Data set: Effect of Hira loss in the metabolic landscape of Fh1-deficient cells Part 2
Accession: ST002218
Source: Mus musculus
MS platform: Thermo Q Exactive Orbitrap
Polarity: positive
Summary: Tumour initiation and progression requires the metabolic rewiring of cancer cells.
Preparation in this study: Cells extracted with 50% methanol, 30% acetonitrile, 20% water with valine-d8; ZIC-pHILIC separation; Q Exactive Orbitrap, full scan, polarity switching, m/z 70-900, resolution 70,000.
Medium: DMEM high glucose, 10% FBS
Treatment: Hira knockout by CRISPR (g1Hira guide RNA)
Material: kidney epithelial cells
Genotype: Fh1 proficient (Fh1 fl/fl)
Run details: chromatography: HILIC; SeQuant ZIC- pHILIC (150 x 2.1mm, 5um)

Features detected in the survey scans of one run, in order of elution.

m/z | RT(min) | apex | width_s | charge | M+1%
212.109 | 10.04 | 3.5e5 | 13 | - | -
212.126 | 10.04 | 3.4e5 | 19 | - | -
212.078 | 10.04 | 3.0e5 | 19 | - | -
111.067 | 10.04 | 2.8e5 | 20 | - | -
153.991 | 10.04 | 2.1e5 | 11 | - | -
130.086 | 10.04 | 1.9e5 | 20 | - | -
425.178 | 10.04 | 1.9e5 | 24 | - | -
160.097 | 10.04 | 1.8e5 | 20 | - | -
237.169 | 10.04 | 1.6e5 | 13 | - | -
316.162 | 10.04 | 1.6e5 | 13 | - | -
156.087 | 10.04 | 1.5e5 | 8 | - | -
99.055 | 10.04 | 1.5e5 | 19 | - | -
253.180 | 10.04 | 1.3e5 | 16 | - | -
343.096 | 10.04 | 1.1e5 | 5 | - | -
144.066 | 10.04 | 1.1e5 | 5 | - | -
422.184 | 10.04 | 9.4e4 | 11 | - | -
136.062 | 10.06 | 4.2e5 | 29 | - | -
332.999 | 10.06 | 3.4e5 | 21 | - | -
217.107 | 10.06 | 3.2e5 | 25 | - | -
288.253 | 10.06 | 2.8e5 | 18 | - | -
365.078 | 10.06 | 2.4e5 | 10 | - | -
554.184 | 10.06 | 1.8e5 | 8 | - | -
405.172 | 10.06 | 1.7e5 | 20 | - | -
150.112 | 10.06 | 1.4e5 | 10 | - | -
370.233 | 10.06 | 1.3e5 | 6 | - | -
215.102 | 10.06 | 1.2e5 | 9 | - | -
252.188 | 10.06 | 1.1e5 | 14 | - | -
537.165 | 10.06 | 1.0e5 | 10 | - | -
433.283 | 10.06 | 1.0e5 | 10 | - | -
329.159 | 10.06 | 9.3e4 | 10 | - | -
98.984 | 10.08 | 7.8e5 | 20 | - | -
276.196 | 10.08 | 5.0e5 | 21 | 1 | 19
175.071 | 10.08 | 3.5e5 | 11 | - | -
231.097 | 10.08 | 2.3e5 | 14 | - | -
157.097 | 10.08 | 2.3e5 | 21 | - | -
404.236 | 10.08 | 2.1e5 | 20 | - | -
216.086 | 10.08 | 1.7e5 | 13 | - | -
235.154 | 10.08 | 1.6e5 | 24 | - | -
166.086 | 10.08 | 1.4e5 | 10 | - | -
427.154 | 10.08 | 1.4e5 | 11 | - | -
